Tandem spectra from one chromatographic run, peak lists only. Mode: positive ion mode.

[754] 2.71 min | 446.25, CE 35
M/Z          Abundance
142.12       2
266.23       8
284.21       100
428.25       2

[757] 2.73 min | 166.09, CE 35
M/Z          Abundance
120.05       100
148.13       2
149.04       5

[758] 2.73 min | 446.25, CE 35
M/Z          Abundance
142.10       2
266.23       8
284.14       100
428.18       3

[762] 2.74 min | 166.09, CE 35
M/Z          Abundance
120.02       100
148.13       2
149.02       6

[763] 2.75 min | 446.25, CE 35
M/Z          Abundance
142.13       2
266.22       8
284.19       100
428.17       2

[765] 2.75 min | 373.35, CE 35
M/Z          Abundance
112.05       7
129.15       31
203.26       12
227.27       7
228.24       14
298.44       4
299.30       100
300.27       9
355.35       31
356.34       25

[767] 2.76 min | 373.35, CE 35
M/Z          Abundance
112.05       7
129.15       30
203.23       11
211.09       3
227.20       7
228.22       14
299.24       100
300.23       8
355.34       30
356.31       25

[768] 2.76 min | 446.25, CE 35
M/Z          Abundance
142.13       2
266.22       8
284.16       100
428.21       3

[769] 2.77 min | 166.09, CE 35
M/Z          Abundance
120.02       100
148.10       2
149.06       6

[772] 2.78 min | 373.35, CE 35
M/Z          Abundance
112.17       6
129.15       32
203.25       12
227.23       7
228.24       14
298.63       4
299.29       100
300.27       8
355.34       31
356.33       24

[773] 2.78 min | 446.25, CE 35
M/Z          Abundance
142.11       3
266.22       8
284.16       100
428.23       3

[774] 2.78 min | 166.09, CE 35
M/Z          Abundance
119.98       100
148.07       2
149.04       7

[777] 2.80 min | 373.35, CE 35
M/Z          Abundance
112.05       9
129.12       32
203.26       13
227.25       6
228.22       14
298.50       3
299.27       100
300.26       9
355.35       33
356.33       26

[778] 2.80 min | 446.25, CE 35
M/Z          Abundance
142.13       3
266.25       8
284.25       100
428.18       2

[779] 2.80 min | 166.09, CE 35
M/Z          Abundance
120.09       100
148.08       2
149.04       6

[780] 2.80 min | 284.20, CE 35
M/Z          Abundance
124.14       1
142.15       5
238.13       1
248.27       3
266.17       100
267.06       3

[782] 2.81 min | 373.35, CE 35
M/Z          Abundance
112.01       7
129.15       31
203.24       11
211.09       3
227.25       7
228.23       13
299.26       100
300.27       6
355.35       30
356.33       23

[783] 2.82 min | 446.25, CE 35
M/Z          Abundance
142.10       3
266.23       9
284.22       100
428.22       2

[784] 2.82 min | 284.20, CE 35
M/Z          Abundance
124.11       1
142.08       5
238.14       1
248.22       3
266.15       100
267.14       3

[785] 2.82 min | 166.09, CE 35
M/Z          Abundance
120.05       100
148.13       2
149.06       6

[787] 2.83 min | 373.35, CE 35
M/Z          Abundance
112.03       8
129.11       32
203.25       13
211.06       5
227.23       7
228.21       15
299.28       100
300.26       10
355.31       32
356.30       26

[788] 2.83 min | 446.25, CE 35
M/Z          Abundance
142.10       2
266.21       8
284.12       100
428.21       2

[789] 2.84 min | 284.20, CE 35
M/Z          Abundance
142.11       4
248.22       3
266.16       100
267.11       2

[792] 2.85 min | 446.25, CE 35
M/Z          Abundance
142.14       3
266.25       8
284.23       100
428.23       3

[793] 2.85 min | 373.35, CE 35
M/Z          Abundance
112.13       5
129.13       28
203.23       12
211.07       9
227.26       6
228.23       14
299.22       100
300.25       9
355.31       32
356.32       22

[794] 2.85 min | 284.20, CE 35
M/Z          Abundance
142.15       4
248.27       3
265.36       3
266.28       100
267.19       2

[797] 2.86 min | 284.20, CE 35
M/Z          Abundance
124.11       1
142.13       4
248.22       3
266.14       100
267.13       2

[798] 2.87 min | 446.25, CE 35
M/Z          Abundance
142.10       2
266.22       8
284.13       100
428.21       3

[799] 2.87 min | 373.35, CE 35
M/Z          Abundance
111.99       8
129.15       32
203.25       12
211.08       11
227.32       8
228.24       14
299.31       100
300.29       8
355.34       32
356.33       27

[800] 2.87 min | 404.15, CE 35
M/Z          Abundance
224.08       6
242.14       47
243.12       5
287.14       100
288.11       10
332.28       6
333.12       71
334.12       8
360.23       6
386.11       3

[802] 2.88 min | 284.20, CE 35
M/Z          Abundance
142.12       4
248.22       3
265.56       6
266.22       100
267.15       2

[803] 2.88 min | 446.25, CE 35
M/Z          Abundance
142.14       1
266.23       8
284.19       100
428.19       3

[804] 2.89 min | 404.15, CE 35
M/Z          Abundance
224.09       7
242.13       49
243.11       6
287.11       100
288.08       10
332.17       5
333.14       76
334.10       9
360.27       4
386.08       3

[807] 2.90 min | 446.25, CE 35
M/Z          Abundance
142.11       1
266.20       8
284.12       100
428.20       2

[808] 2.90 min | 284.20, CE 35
M/Z          Abundance
124.13       1
142.12       4
248.25       3
265.33       5
266.20       100
267.21       2

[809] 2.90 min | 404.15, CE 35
M/Z          Abundance
153.09       3
224.09       7
242.10       49
243.07       6
287.08       100
288.04       12
332.18       5
333.06       76
334.07       10
360.22       6

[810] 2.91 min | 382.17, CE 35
M/Z          Abundance
202.15       3
220.15       100

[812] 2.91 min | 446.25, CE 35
M/Z          Abundance
266.25       8
284.22       100
428.26       2

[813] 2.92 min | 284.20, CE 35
M/Z          Abundance
124.12       1
142.12       3
248.23       3
266.12       100
267.16       2

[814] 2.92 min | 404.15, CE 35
M/Z          Abundance
224.09       8
242.09       52
243.11       4
287.13       100
288.11       10
332.23       5
333.14       78
334.12       9
360.29       5
386.13       5

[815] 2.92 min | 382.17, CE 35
M/Z          Abundance
202.15       3
220.14       100

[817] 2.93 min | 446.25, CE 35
M/Z          Abundance
142.11       1
266.25       8
284.25       100
428.20       2

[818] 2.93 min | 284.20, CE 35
M/Z          Abundance
124.13       1
142.12       4
248.24       3
265.40       3
266.20       100
267.12       2

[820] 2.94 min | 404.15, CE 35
M/Z          Abundance
224.15       7
242.14       51
243.12       5
287.13       100
288.09       10
332.32       6
333.13       77
334.11       8
360.19       6
386.12       6

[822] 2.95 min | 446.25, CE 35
M/Z          Abundance
142.11       1
266.25       8
284.15       100
428.22       2

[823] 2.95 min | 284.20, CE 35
M/Z          Abundance
124.16       1
142.12       4
248.23       3
265.56       5
266.17       100
267.14       1

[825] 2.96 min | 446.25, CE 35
M/Z          Abundance
142.12       1
266.26       5
267.26       1
284.23       100
285.18       16
428.27       2

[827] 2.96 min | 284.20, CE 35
M/Z          Abundance
124.15       1
142.14       4
248.22       3
266.24       100
267.12       2

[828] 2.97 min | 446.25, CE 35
M/Z          Abundance
142.10       2
266.20       7
284.16       100
428.20       2

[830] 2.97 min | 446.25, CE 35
M/Z          Abundance
142.13       2
266.25       5
267.22       1
284.15       100
285.14       18
428.28       2

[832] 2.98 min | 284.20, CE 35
M/Z          Abundance
142.13       4
248.25       3
266.23       100
267.13       1

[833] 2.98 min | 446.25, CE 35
M/Z          Abundance
142.13       2
266.24       8
284.21       100
428.30       2

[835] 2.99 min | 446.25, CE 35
M/Z          Abundance
142.12       2
266.25       5
267.23       1
284.26       100
285.16       17
428.17       2

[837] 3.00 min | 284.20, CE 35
M/Z          Abundance
124.10       1
142.10       4
248.20       3
266.17       100
267.10       2

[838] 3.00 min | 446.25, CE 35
M/Z          Abundance
142.24       3
266.24       8
284.22       100
428.26       2

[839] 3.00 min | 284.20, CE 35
M/Z          Abundance
124.12       1
142.12       4
248.22       3
266.17       100
267.15       18

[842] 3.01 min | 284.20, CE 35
M/Z          Abundance
142.14       4
248.23       3
266.19       100
267.10       3

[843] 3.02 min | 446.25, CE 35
M/Z          Abundance
142.22       2
266.25       8
284.22       100
428.27       2

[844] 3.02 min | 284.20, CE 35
M/Z          Abundance
142.13       4
248.24       3
266.25       100
267.16       18

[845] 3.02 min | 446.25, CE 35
M/Z          Abundance
142.13       2
266.27       5
267.25       1
284.18       100
285.14       17
428.20       2

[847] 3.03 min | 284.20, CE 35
M/Z          Abundance
124.10       1
142.13       4
248.24       3
266.20       100
267.06       2

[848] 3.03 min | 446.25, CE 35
M/Z          Abundance
142.13       2
266.21       7
284.13       100
428.22       2

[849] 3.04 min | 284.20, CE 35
M/Z          Abundance
142.13       5
248.22       3
266.22       100
267.15       18

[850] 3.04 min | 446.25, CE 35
M/Z          Abundance
142.15       2
266.25       5
267.26       2
284.12       100
285.19       16
428.27       3

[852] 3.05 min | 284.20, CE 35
M/Z          Abundance
124.20       1
142.11       5
248.23       3
266.22       100
267.13       3

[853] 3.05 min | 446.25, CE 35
M/Z          Abundance
142.16       3
266.24       9
284.14       100
428.22       2

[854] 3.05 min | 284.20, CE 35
M/Z          Abundance
124.12       1
142.14       6
248.24       3
266.11       100
267.16       17

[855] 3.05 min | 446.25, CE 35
M/Z          Abundance
142.13       2
266.22       5
267.22       1
284.24       100
285.11       17
428.17       2

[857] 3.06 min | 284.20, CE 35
M/Z          Abundance
124.09       2
142.09       7
248.21       3
266.19       100
267.17       2

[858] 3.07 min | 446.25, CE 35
M/Z          Abundance
142.10       3
266.24       8
284.17       100
428.24       2

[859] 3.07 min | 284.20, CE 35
M/Z          Abundance
124.12       2
142.11       8
248.23       3
266.21       100
267.18       18

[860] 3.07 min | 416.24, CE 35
M/Z          Abundance
236.24       4
237.14       1
254.12       100
325.04       1

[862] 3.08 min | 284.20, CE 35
M/Z          Abundance
124.11       2
142.12       12
248.22       3
266.15       100
267.16       2

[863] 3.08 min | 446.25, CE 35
M/Z          Abundance
142.14       2
266.24       8
284.21       100
428.25       2

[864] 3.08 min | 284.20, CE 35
M/Z          Abundance
124.10       2
142.11       14
143.13       1
248.23       3
266.24       100
267.18       18

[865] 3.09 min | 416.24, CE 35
M/Z          Abundance
236.22       4
237.17       1
254.17       100
325.04       2
369.08       1

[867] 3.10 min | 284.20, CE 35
M/Z          Abundance
124.12       3
142.11       18
248.20       3
266.15       100
267.10       2

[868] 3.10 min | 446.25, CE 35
M/Z          Abundance
142.12       4
266.24       9
284.23       100
304.11       1
428.27       2

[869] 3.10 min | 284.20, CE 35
M/Z          Abundance
124.11       3
142.12       21
143.12       2
248.24       3
266.22       100
267.16       18

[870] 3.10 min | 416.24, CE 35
M/Z          Abundance
236.24       4
237.16       2
254.19       100
325.06       2

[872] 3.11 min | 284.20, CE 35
M/Z          Abundance
124.11       4
142.10       22
248.22       3
266.14       100
267.11       2

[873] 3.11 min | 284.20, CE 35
M/Z          Abundance
124.14       4
142.11       28
143.11       2
248.23       2
266.17       100
267.20       19

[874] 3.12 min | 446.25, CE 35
M/Z          Abundance
142.10       4
266.21       8
284.15       100
304.12       1
428.23       3

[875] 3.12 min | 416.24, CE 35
M/Z          Abundance
236.25       5
237.19       3
254.25       100
325.03       3
369.04       1

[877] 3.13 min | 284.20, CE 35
M/Z          Abundance
124.12       5
142.09       28
248.20       2
266.17       100
267.04       1

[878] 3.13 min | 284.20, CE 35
M/Z          Abundance
124.13       5
142.13       33
143.11       3
248.22       3
266.17       100
267.19       19

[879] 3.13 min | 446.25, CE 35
M/Z          Abundance
142.10       4
266.20       9
284.18       100
304.13       2
427.10       1
428.21       3

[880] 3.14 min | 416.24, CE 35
M/Z          Abundance
145.08       1
163.09       2
236.21       6
237.15       4
254.21       100
254.97       1
325.07       4

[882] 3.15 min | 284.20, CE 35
M/Z          Abundance
124.09       5
142.10       31
248.21       2
266.17       100
267.12       2

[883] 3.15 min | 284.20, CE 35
M/Z          Abundance
124.13       5
142.12       33
143.13       3
248.22       2
266.25       100
267.18       20

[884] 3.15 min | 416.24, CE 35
M/Z          Abundance
145.08       1
163.06       2
236.25       6
237.18       5
254.24       100
325.04       4

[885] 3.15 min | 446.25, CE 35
M/Z          Abundance
142.10       5
266.20       9
284.17       100
304.11       2
427.15       2
428.18       3

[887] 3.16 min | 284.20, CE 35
M/Z          Abundance
124.10       5
142.10       33
248.20       2
266.18       100
267.22       1

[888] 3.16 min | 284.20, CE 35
M/Z          Abundance
124.12       6
142.13       36
143.11       3
248.21       2
266.19       100
267.16       18

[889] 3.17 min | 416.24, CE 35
M/Z          Abundance
145.07       2
163.04       2
236.31       7
237.19       4
254.19       100
255.00       1
325.14       5

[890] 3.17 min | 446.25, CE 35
M/Z          Abundance
142.10       6
266.23       11
284.13       100
304.12       2
427.12       3
428.18       4

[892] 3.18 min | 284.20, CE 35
M/Z          Abundance
124.15       5
142.11       32
248.24       2
266.19       100
267.10       1

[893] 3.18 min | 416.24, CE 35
M/Z          Abundance
145.04       1
163.10       2
236.21       7
237.14       5
254.22       100
255.11       1
325.03       5

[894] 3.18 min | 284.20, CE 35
M/Z          Abundance
124.11       5
142.10       37
143.11       3
248.24       2
266.26       100
267.20       20

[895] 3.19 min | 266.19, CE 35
M/Z          Abundance
81.03        2
95.14        1
107.06       14
124.05       40
125.06       9
142.10       3
222.11       2
248.17       100
249.14       6
257.65       4

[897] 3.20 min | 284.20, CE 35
M/Z          Abundance
124.13       5
142.09       33
248.21       3
266.16       100
267.16       1

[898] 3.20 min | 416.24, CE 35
M/Z          Abundance
145.01       1
163.07       1
236.23       7
237.13       4
254.16       100
325.04       4

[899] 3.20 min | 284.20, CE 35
M/Z          Abundance
124.10       5
142.11       37
143.09       3
248.21       2
266.16       100
267.14       20

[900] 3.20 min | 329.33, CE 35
M/Z          Abundance
112.14       20
129.16       44
183.19       8
184.19       16
203.24       14
255.27       100
256.32       7
310.27       3
311.33       29
312.26       23

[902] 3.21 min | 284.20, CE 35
M/Z          Abundance
124.12       5
142.12       33
248.20       2
266.18       100
267.19       2

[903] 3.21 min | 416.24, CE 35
M/Z          Abundance
236.23       6
237.15       3
254.16       100
255.04       1
325.00       3

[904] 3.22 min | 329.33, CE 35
M/Z          Abundance
112.10       20
129.11       49
130.13       2
183.23       7
184.21       17
203.25       16
255.23       100
256.23       6
311.31       30
312.31       23

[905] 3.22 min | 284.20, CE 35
M/Z          Abundance
124.14       6
142.12       36
143.14       3
248.23       2
266.15       100
267.15       20

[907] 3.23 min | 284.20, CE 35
M/Z          Abundance
124.11       5
142.09       34
248.17       2
266.21       100
267.20       2

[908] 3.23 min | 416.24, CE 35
M/Z          Abundance
236.26       6
237.17       2
254.19       100
255.02       1
325.00       2

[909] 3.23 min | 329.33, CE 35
M/Z          Abundance
112.13       20
129.15       44
130.15       2
183.25       6
184.24       15
203.24       15
255.30       100
256.28       6
311.29       29
312.32       23

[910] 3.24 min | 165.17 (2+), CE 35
M/Z          Abundance
102.22       2
127.13       2
146.19       3
147.12       1
156.73       100
184.18       3
203.27       2

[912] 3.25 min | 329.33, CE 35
M/Z          Abundance
112.11       20
129.16       47
183.23       6
184.23       15
203.24       14
255.27       100
256.26       6
311.35       28
312.33       23
313.32       2

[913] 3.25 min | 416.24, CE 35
M/Z          Abundance
236.22       5
237.13       2
254.22       100
325.06       1

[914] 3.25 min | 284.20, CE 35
M/Z          Abundance
124.10       5
142.08       34
248.21       2
266.21       100
267.15       2

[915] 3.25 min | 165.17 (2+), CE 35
M/Z          Abundance
102.14       1
127.16       2
146.22       3
148.31       1
156.68       100
184.16       4
203.16       3

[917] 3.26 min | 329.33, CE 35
M/Z          Abundance
112.14       20
129.12       48
183.23       8
184.29       17
203.23       15
255.28       100
256.23       7
311.27       29
312.28       26
313.32       2

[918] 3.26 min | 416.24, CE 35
M/Z          Abundance
236.21       4
237.22       1
254.22       100
